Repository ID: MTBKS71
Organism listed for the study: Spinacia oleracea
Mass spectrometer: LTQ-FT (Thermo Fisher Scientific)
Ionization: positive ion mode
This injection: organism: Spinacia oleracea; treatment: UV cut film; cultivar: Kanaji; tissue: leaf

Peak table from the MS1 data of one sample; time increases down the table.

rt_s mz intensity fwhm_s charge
2246 460.677 8.0e3 30 -
2246 921.341 7.9e3 9 -
2250 690.996 1.6e4 10 -
2250 614.223 1.5e4 10 -
2250 810.389 1.5e4 224 -
2250 552.798 1.2e4 13 -
2250 502.545 1.0e4 10 -
2250 425.234 9.3e3 32 -
2250 460.669 9.2e3 17 -
2250 368.536 7.9e3 12 -
2252 789.708 1.1e4 10 -
2254 615.406 2.1e4 21 1
2254 541.282 2.0e4 17 -
2254 236.184 2.0e4 26 -
2254 426.262 1.4e4 10 -
2254 189.017 6.9e3 11 -
2256 470.358 8.2e3 102 -
2257 921.328 7.8e3 19 -
2257 1381.971 7.8e3 32 -
2259 691.014 1.2e4 17 -
2259 541.616 9.4e3 19 -
2259 394.872 8.2e3 19 -
2259 921.346 7.4e3 11 -
2259 1105.605 7.4e3 9 -
2261 789.734 9.8e3 17 -
2263 1105.585 7.4e3 19 -
2263 253.086 7.0e3 18 -
2265 249.206 6.7e3 51 -
2267 502.551 8.8e3 13 -
2269 236.184 1.7e4 9 -
2269 614.231 1.3e4 17 -
2269 552.805 1.2e4 15 -
2269 425.238 9.2e3 6 -
2273 350.117 2.2e4 63 -
2273 394.875 1.1e4 12 -
2273 460.686 8.3e3 13 -
2276 394.885 9.3e3 8 -
2278 476.269 2.2e4 12 1
2278 238.138 1.9e4 7 -
2278 614.257 1.5e4 8 -
2278 552.832 1.3e4 7 -
2278 394.881 1.0e4 14 -
2278 460.695 9.3e3 7 -
2278 425.256 8.2e3 14 -
2279 158.762 1.2e4 7 -
2279 1048.054 1.1e4 8 2
2279 460.684 6.8e3 16 -
2281 425.248 8.9e3 33 -
2283 691.043 1.4e4 11 -
2283 789.766 1.2e4 21 -
2283 677.376 6.9e3 9 -
2284 394.890 9.3e3 14 -
2284 425.266 8.0e3 19 -
2284 460.701 7.8e3 5 -
2286 308.001 1.4e4 59 -
2286 807.382 1.2e4 44 1
2286 614.273 1.0e4 9 -
2288 435.251 7.0e3 48 -
2290 394.871 7.7e3 17 -
2292 359.076 2.3e4 6 1
2292 691.019 1.3e4 31 -
2292 614.241 1.2e4 32 -
2292 551.854 1.1e4 74 -
2292 789.733 1.1e4 29 -
2292 502.565 8.2e3 31 -
2292 921.351 7.9e3 24 -
2292 1105.611 7.7e3 31 -
2295 236.184 1.8e4 21 -
2297 614.247 1.0e4 13 -
2297 394.876 9.2e3 24 -
2297 541.616 8.1e3 28 -
2303 696.418 1.9e4 11 1
2303 661.381 9.3e3 10 -
2305 552.809 9.4e3 32 -
2305 812.420 9.2e3 66 -
2305 425.240 8.9e3 19 -
2305 394.867 8.3e3 23 -
2305 818.414 7.4e3 113 1
2307 614.257 1.1e4 11 -
2307 921.366 6.6e3 13 -
2309 614.227 1.3e4 17 -
2309 552.802 1.0e4 11 -
2311 1105.576 7.4e3 25 -
2313 614.212 1.1e4 11 -
2313 690.986 1.1e4 13 -
2313 552.793 9.8e3 9 -
2320 350.117 2.2e4 45 1
2320 614.201 1.1e4 15 -
2320 552.781 9.2e3 15 -
2320 394.847 6.7e3 26 -
2322 236.184 2.0e4 25 -
2322 691.021 1.3e4 25 -
2322 552.821 1.0e4 24 -
2322 460.686 6.7e3 39 -
2324 1381.996 7.5e3 11 -
2326 309.998 1.4e4 64 -
2326 1074.341 8.2e3 28 -
2328 552.826 9.1e3 8 -
2330 620.365 7.4e3 11 1
2331 452.278 1.6e4 11 1
2331 789.697 8.0e3 17 -
2331 552.782 7.9e3 9 -
2333 789.722 1.2e4 28 -
2333 460.679 7.8e3 20 -
2337 625.277 9.8e3 178 -
2337 1074.091 8.5e3 31 -
2339 309.998 1.3e4 7 -
2339 614.248 1.2e4 16 -
2339 541.616 1.1e4 43 -
2341 552.812 1.1e4 22 -
2341 1105.594 7.0e3 24 -
2342 691.012 1.4e4 30 -
2342 394.877 7.3e3 15 -
2342 1073.589 7.2e3 67 -
2344 614.233 1.4e4 28 -
2344 502.557 7.9e3 30 -
2348 236.184 1.9e4 45 -
2348 517.338 1.2e4 10 1
2348 661.381 6.8e3 9 -
2350 614.218 1.2e4 15 -
2350 552.802 1.2e4 13 -
2350 789.706 1.1e4 15 -
2350 394.861 7.2e3 15 -
2350 1381.946 7.0e3 12 -
2350 460.670 6.7e3 13 -
2352 690.998 1.3e4 15 -
2352 502.548 7.1e3 15 -
2352 1105.572 6.8e3 17 -
2357 614.206 8.8e3 10 -
2357 690.980 8.2e3 13 -
2357 552.787 6.9e3 12 -
2359 691.029 1.3e4 21 -
2359 309.998 1.3e4 54 -
2359 308.001 1.3e4 27 -
2359 614.246 1.2e4 15 -
2359 789.741 1.1e4 11 -
2359 423.275 8.5e3 10 -
2359 620.365 7.0e3 10 1
2363 552.836 9.7e3 11 -
2363 394.884 7.2e3 19 -
2363 502.578 6.8e3 19 -
2365 394.891 8.2e3 9 -
2365 468.309 7.7e3 9 -
2365 1382.019 7.4e3 15 -
2365 1105.628 6.8e3 15 -
2367 541.282 2.5e4 59 -
2367 552.844 1.1e4 7 -
2367 502.587 7.0e3 13 -
2367 460.705 7.0e3 7 -
2369 1049.814 1.1e4 34 -
2369 614.255 1.1e4 9 -
2369 541.617 8.7e3 26 -
2373 614.218 9.1e3 7 -
2373 789.702 7.4e3 7 -
2373 394.858 6.8e3 7 -
2374 614.231 1.4e4 14 -
2374 552.810 1.3e4 10 -
2374 551.854 1.1e4 11 -
2374 789.722 1.0e4 11 -
2376 691.018 1.3e4 14 -
2376 502.566 8.3e3 27 -
2376 368.551 6.7e3 30 -
2378 308.001 1.4e4 11 -
2378 394.866 1.1e4 10 -
2378 502.556 1.0e4 10 -
2378 425.241 9.7e3 22 -
2378 460.675 8.7e3 10 -
2378 368.544 7.9e3 10 -
2379 425.251 7.9e3 15 -
2379 172.777 7.3e3 9 -
2379 1069.575 7.3e3 5 -
2381 691.028 1.7e4 12 -
2381 552.825 1.4e4 11 -
2381 789.740 1.4e4 14 -
2381 502.570 1.0e4 8 -
2381 1050.315 8.3e3 55 -
2383 1102.571 2.2e4 16 2
2383 1126.602 2.1e4 11 1
2383 259.162 1.7e4 13 2
2383 1049.564 1.6e4 21 1
2383 1469.428 1.4e4 11 3
2383 691.052 1.3e4 9 -
2383 1035.646 1.2e4 8 1
2383 172.778 9.3e3 8 -
2383 502.587 7.9e3 35 -
2383 1049.061 7.6e3 11 -
2383 1141.661 7.0e3 187 -
2384 995.612 2.1e4 9 1
2384 1103.324 1.8e4 16 -
2384 614.246 1.8e4 22 -
2384 509.288 1.6e4 33 1
2384 394.879 1.3e4 14 -
2384 1102.321 1.3e4 11 -
2384 478.284 1.2e4 11 -
2384 460.690 1.2e4 8 -
2384 425.257 1.1e4 20 -
2384 921.362 9.6e3 23 -
2384 368.554 9.2e3 14 -
2384 1399.417 7.0e3 6 -
2386 955.582 1.2e4 6 1
2386 239.146 6.6e3 9 -
2389 1050.065 1.3e4 27 -
2390 381.036 1.1e4 81 -
2390 552.840 1.1e4 26 -
2390 449.267 9.0e3 46 -
2390 394.889 8.1e3 25 -
2390 425.266 7.8e3 20 -
2390 394.894 7.1e3 21 -
2392 394.883 1.1e4 18 -
2394 789.754 1.1e4 20 -
2394 284.331 1.1e4 7 -
2394 502.575 8.4e3 20 -
2394 460.696 8.3e3 23 -
2394 921.379 8.0e3 27 -
2396 677.373 1.0e4 13 1
2396 614.270 8.8e3 22 -
2396 693.348 7.5e3 11 -
2398 1263.667 1.2e4 10 1
2398 493.338 1.1e4 10 1
2400 440.278 2.2e4 11 1
2400 475.327 8.5e3 10 -
2400 470.358 7.3e3 117 -
2401 691.038 1.5e4 20 -
2401 614.260 1.2e4 8 -
2401 502.579 7.7e3 23 -
2401 425.261 6.6e3 23 -
2403 551.353 1.5e4 248 -
2405 552.859 9.7e3 9 -
2405 452.278 7.7e3 11 -
2411 541.282 2.4e4 62 -
2417 460.673 7.1e3 9 -
2418 350.117 2.0e4 31 1
2418 552.803 1.2e4 9 -
2418 789.710 1.1e4 17 -
2418 425.231 7.3e3 5 -
2420 614.227 1.4e4 22 -
2420 691.006 1.1e4 9 -
2424 239.146 1.9e4 7 2
2425 308.001 1.6e4 17 -
2427 691.001 1.6e4 8 -
2427 1049.062 9.2e3 15 2
2427 425.237 8.9e3 35 -
2427 478.304 8.0e3 10 -
2427 1432.870 7.8e3 10 -
2427 1270.691 7.6e3 13 1
2427 368.540 6.6e3 30 -
2429 159.433 1.6e4 10 -
2429 1086.570 1.1e4 13 1
2429 552.825 1.1e4 28 -
2429 239.149 9.9e3 12 -
2429 368.557 7.5e3 8 -
2429 435.251 7.5e3 13 -
2429 460.690 7.4e3 41 -
2429 607.266 6.7e3 161 -
2430 236.184 2.3e4 41 -
2430 625.277 9.9e3 74 -
2432 691.015 1.5e4 10 -
2432 614.236 1.5e4 10 -
2432 552.813 1.3e4 12 -
2432 1381.983 8.3e3 10 -
2432 368.546 7.1e3 19 -
2434 1159.663 1.3e4 17 3
2434 394.871 1.2e4 8 -
2434 502.562 1.0e4 12 -
2434 425.244 1.0e4 12 -
2434 460.681 9.0e3 8 -
2435 992.610 1.4e4 10 1
2437 309.998 1.5e4 17 -
2437 599.411 1.2e4 11 1
2439 705.408 1.2e4 11 1
2439 864.433 1.2e4 11 1
2439 1067.572 1.1e4 9 2
2439 537.304 1.1e4 13 -
2439 1105.625 7.5e3 22 -
2439 425.251 7.2e3 17 -
2441 1046.667 2.2e4 9 1
2441 614.259 1.3e4 20 -
2441 1029.640 1.3e4 9 1
2441 553.279 1.1e4 11 -
2441 381.036 1.0e4 49 -
2441 1105.650 9.0e3 15 -
2441 394.889 8.9e3 7 -
2441 435.251 8.8e3 31 -
2441 460.700 8.6e3 9 -
2441 1011.627 8.3e3 9 -
2441 502.581 8.2e3 11 -
2441 1051.623 7.1e3 9 -
2441 818.914 7.0e3 24 -
2442 309.998 1.3e4 13 -
2442 789.751 8.1e3 11 -
2442 394.884 7.0e3 11 -
2444 614.227 1.4e4 13 -
2444 691.003 1.4e4 13 -
2444 394.866 9.6e3 33 -
2444 502.553 8.9e3 21 -
2446 552.831 1.0e4 15 -
2446 439.358 8.1e3 39 -
2450 394.869 8.4e3 18 -
2452 793.403 1.6e4 38 1
2452 677.374 1.1e4 12 1
2454 493.338 1.9e4 12 1
2454 308.001 1.7e4 32 -
2454 1263.667 1.4e4 10 1
2454 1381.990 7.9e3 14 -
2454 921.351 7.9e3 27 -
2454 425.245 7.0e3 19 -
2454 1137.611 6.9e3 12 2
2456 637.381 1.1e4 12 -
2458 494.325 8.2e3 14 -
2460 541.282 2.1e4 27 -
2460 691.017 1.2e4 18 -
2460 614.239 1.2e4 18 -
2460 552.818 1.1e4 18 -
2460 551.855 1.0e4 57 1
2460 789.730 1.0e4 16 -
2460 394.873 8.5e3 14 -
2460 1105.608 7.8e3 14 -
2460 460.684 7.5e3 18 -
2462 541.617 7.7e3 31 -
2466 681.407 1.0e4 20 1
2472 614.249 1.7e4 34 -
2472 382.030 7.0e3 59 -
2474 537.305 2.4e4 19 1
2474 691.032 1.9e4 8 -
2474 1068.576 1.7e4 20 -
2474 614.258 1.6e4 18 -
2474 309.998 1.6e4 34 -
2474 789.747 1.6e4 16 -
2474 552.823 1.5e4 10 -
2474 921.373 1.3e4 20 -
2474 394.879 1.2e4 28 -
2474 502.568 1.1e4 10 -
2474 460.689 1.0e4 10 -
2474 425.252 1.0e4 10 -
2474 460.700 9.7e3 28 -
2474 460.694 8.0e3 20 -
2474 368.553 7.6e3 32 -
2476 890.356 2.0e4 13 1
2476 553.279 1.9e4 19 1
2476 257.664 1.8e4 13 -
2476 546.365 1.8e4 13 -
2476 1132.745 1.8e4 24 1
2476 599.392 1.6e4 15 1
2476 552.833 1.5e4 22 -
2476 1105.637 1.4e4 18 -
2476 394.886 1.3e4 22 -
2476 1324.738 1.3e4 15 2
2476 1067.600 1.1e4 14 -
2476 261.222 1.0e4 10 -
2476 343.224 1.0e4 8 -
2476 502.575 9.4e3 37 -
2476 368.561 8.3e3 22 -
2476 172.111 7.6e3 10 -
2476 223.475 7.0e3 15 -
2478 691.057 2.3e4 12 -
2478 614.275 2.0e4 8 -
2478 552.849 1.7e4 14 -
2478 1228.872 1.4e4 19 1
2478 425.269 1.3e4 18 -
2478 502.590 1.2e4 20 -
2478 368.569 1.0e4 10 -
2478 394.900 8.7e3 8 -
2478 460.710 8.4e3 20 -
2478 335.259 7.6e3 18 -
2480 614.266 2.5e4 13 -
2480 691.046 2.4e4 13 -
2480 1067.572 2.3e4 19 -
2480 552.840 2.2e4 15 -
2480 789.769 1.8e4 19 -
2480 394.891 1.7e4 14 -
2480 425.263 1.5e4 18 -
2480 921.393 1.4e4 15 -
2480 1105.665 1.4e4 16 -
2480 502.583 1.4e4 13 -
2480 368.564 1.0e4 10 -
2480 345.530 7.1e3 15 -
2480 378.030 6.7e3 27 -
2484 552.853 9.4e3 16 -
2488 551.854 9.6e3 12 -
2490 691.017 9.9e3 11 -
2494 614.254 1.3e4 15 -
2494 1382.021 7.0e3 7 -
2495 194.475 8.0e3 11 3
2495 633.417 7.8e3 15 1
2497 599.411 1.6e4 13 1
2497 291.707 1.2e4 9 2
2499 789.775 9.4e3 13 -
2501 460.701 7.8e3 13 -
2503 691.043 1.5e4 19 -
2503 552.840 1.3e4 27 -
2503 394.887 1.1e4 15 -
2505 308.001 1.4e4 12 -
2505 691.057 1.3e4 13 -
2505 552.853 1.1e4 15 -
2505 236.183 9.6e3 15 -
2505 921.400 8.1e3 17 -
2505 394.897 7.5e3 19 -
2505 502.595 7.2e3 15 -
2505 425.274 7.0e3 19 -
2509 551.353 1.5e4 84 -
